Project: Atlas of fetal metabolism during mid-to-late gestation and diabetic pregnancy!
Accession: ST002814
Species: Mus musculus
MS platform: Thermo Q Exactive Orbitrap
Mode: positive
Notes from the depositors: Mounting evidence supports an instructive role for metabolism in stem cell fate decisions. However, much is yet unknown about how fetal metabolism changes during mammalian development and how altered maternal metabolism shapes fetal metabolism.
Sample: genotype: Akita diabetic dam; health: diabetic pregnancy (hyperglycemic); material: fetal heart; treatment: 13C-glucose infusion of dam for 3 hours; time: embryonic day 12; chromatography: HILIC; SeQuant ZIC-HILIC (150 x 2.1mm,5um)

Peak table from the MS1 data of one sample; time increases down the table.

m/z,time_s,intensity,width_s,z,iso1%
230.1300,1484,4.6e3,25,-,-
195.1129,1484,4.1e3,75,-,-
199.1324,1491,3.8e3,69,-,-
138.0911,1491,3.5e3,68,-,-
212.0108,1495,1.9e4,57,-,-
528.4970,1498,4.0e3,43,-,-
125.0960,1498,3.9e3,83,-,-
184.0964,1498,3.5e3,43,-,-
212.1797,1502,1.2e4,36,-,-
240.1223,1502,4.0e3,36,-,-
258.2783,1502,4.0e3,25,-,-
91.0546,1502,3.6e3,61,-,-
150.0264,1505,4.2e3,101,-,-
212.0528,1509,9.6e3,54,-,-
225.1840,1509,4.7e3,140,-,-
161.1169,1509,4.7e3,35,-,-
296.2574,1509,3.5e3,28,-,-
209.1530,1513,4.8e3,143,-,-
211.0962,1513,4.3e3,18,-,-
139.0863,1513,4.2e3,47,-,-
241.1788,1513,3.7e3,29,-,-
361.1742,1513,3.5e3,50,-,-
219.1950,1516,4.4e3,230,-,-
168.1379,1516,3.8e3,64,-,-
230.2472,1523,4.8e4,46,1,16
212.1202,1523,5.4e3,39,-,-
278.0834,1523,4.8e3,162,-,-
416.0264,1523,4.6e3,121,-,-
116.1071,1523,4.2e3,127,-,-
208.1905,1523,4.1e3,29,-,-
171.1201,1527,8.0e3,99,-,-
239.1282,1527,5.6e3,185,-,-
323.1687,1527,5.0e3,157,-,-
179.1062,1527,4.3e3,121,-,-
199.1324,1527,4.1e3,25,-,-
596.2892,1527,3.8e3,77,-,-
251.1267,1534,4.5e3,64,-,-
316.0678,1534,4.3e3,107,-,-
309.1798,1534,3.7e3,35,-,-
212.0134,1537,2.7e4,112,-,-
304.2988,1537,1.8e4,46,-,-
167.0813,1537,4.6e3,46,-,-
247.2259,1537,4.0e3,32,-,-
143.0699,1537,3.7e3,32,-,-
122.0964,1537,3.5e3,21,-,-
212.1295,1541,3.8e4,39,-,-
171.0533,1541,7.6e3,135,-,-
125.0960,1541,4.4e3,52,-,-
199.0964,1541,4.3e3,142,-,-
171.1049,1544,6.9e3,109,-,-
341.2170,1544,4.8e3,130,-,-
422.1834,1544,4.4e3,92,-,-
157.1333,1544,4.1e3,21,-,-
212.1744,1548,2.4e4,28,-,-
211.0668,1548,5.1e3,146,-,-
171.1037,1548,5.1e3,178,-,-
202.2160,1552,2.1e4,42,-,-
212.0512,1552,1.3e4,21,-,-
298.2732,1552,4.4e3,179,-,-
138.0911,1552,4.0e3,35,-,-
179.1175,1552,3.6e3,28,-,-
137.0959,1555,5.0e3,160,-,-
212.0588,1562,3.4e4,28,-,-
194.1537,1562,8.5e3,60,-,-
490.9786,1562,5.1e3,35,-,-
204.0860,1562,3.7e3,17,-,-
137.0246,1566,5.0e3,42,-,-
138.0547,1566,4.7e3,110,-,-
147.1125,1566,4.6e3,74,-,-
94.0655,1566,4.3e3,49,-,-
136.1119,1566,4.2e3,88,-,-
242.2832,1566,4.0e3,39,-,-
190.1160,1569,3.8e3,63,-,-
104.0593,1569,3.7e3,24,-,-
228.2679,1573,7.9e3,88,-,-
129.0909,1573,4.5e3,60,-,-
193.1583,1573,3.5e3,28,-,-
79.0295,1576,4.9e3,28,-,-
128.0705,1576,4.9e3,141,-,-
229.1262,1576,4.9e3,223,-,-
194.1286,1576,4.8e3,120,-,-
225.1842,1579,4.9e3,80,-,-
528.4972,1579,4.6e3,87,-,-
140.0703,1579,4.3e3,76,-,-
427.1526,1579,4.2e3,24,-,-
139.0863,1579,4.2e3,42,-,-
536.1634,1579,3.8e3,42,-,-
215.1571,1579,3.7e3,32,-,-
212.1768,1583,3.1e4,90,-,-
212.0515,1586,1.2e4,24,-,-
416.0265,1586,3.8e3,17,-,-
251.1268,1590,4.4e3,73,-,-
212.1357,1593,1.3e4,80,-,-
212.0746,1593,8.5e3,14,-,-
169.0015,1593,5.0e3,42,-,-
212.1283,1597,4.3e4,56,-,-
200.2367,1597,8.4e3,98,-,-
213.1953,1597,4.9e3,28,-,-
319.1653,1597,4.8e3,230,-,-
323.1689,1597,4.4e3,38,-,-
342.1688,1597,4.2e3,77,-,-
104.0825,1597,4.2e3,38,-,-
158.1900,1600,3.3e4,73,-,-
214.2162,1600,7.1e3,52,-,-
214.2523,1600,5.4e3,134,-,-
468.3878,1600,4.2e3,63,-,-
129.0657,1600,4.1e3,76,-,-
212.1385,1604,1.0e4,28,-,-
212.0682,1604,8.0e3,52,-,-
224.1276,1604,4.4e3,38,-,-
174.1849,1604,4.3e3,35,-,-
159.1489,1604,4.0e3,21,-,-
153.0504,1604,4.0e3,42,-,-
187.2244,1607,5.5e3,87,-,-
298.2732,1607,4.8e3,45,-,-
223.1683,1607,4.6e3,144,-,-
299.3045,1607,4.5e3,38,-,-
268.1534,1607,4.2e3,56,-,-
157.1333,1607,4.1e3,87,-,-
134.0808,1607,4.0e3,52,-,-
179.1062,1611,4.5e3,45,-,-
294.1324,1611,4.4e3,201,-,-
89.0713,1611,4.4e3,25,-,-
174.1485,1614,4.4e3,212,-,-
186.2213,1618,3.7e4,187,-,-
245.2102,1618,3.8e3,35,-,-
199.1322,1618,3.7e3,31,-,-
167.0812,1618,3.2e3,24,-,-
296.2574,1621,4.0e3,52,-,-
138.0547,1621,3.7e3,45,-,-
230.9159,1628,4.4e3,52,-,-
240.1222,1632,4.2e3,24,-,-
171.1062,1635,5.3e3,49,-,-
252.2060,1639,5.1e3,55,-,-
333.1881,1642,4.6e3,24,-,-
323.1684,1642,4.4e3,20,-,-
258.0540,1642,4.1e3,62,-,-
212.0510,1645,1.7e4,38,-,-
126.0742,1652,4.2e3,13,-,-
147.1125,1652,4.1e3,31,-,-
212.0135,1656,2.4e4,10,-,-
89.0713,1659,4.7e3,24,-,-
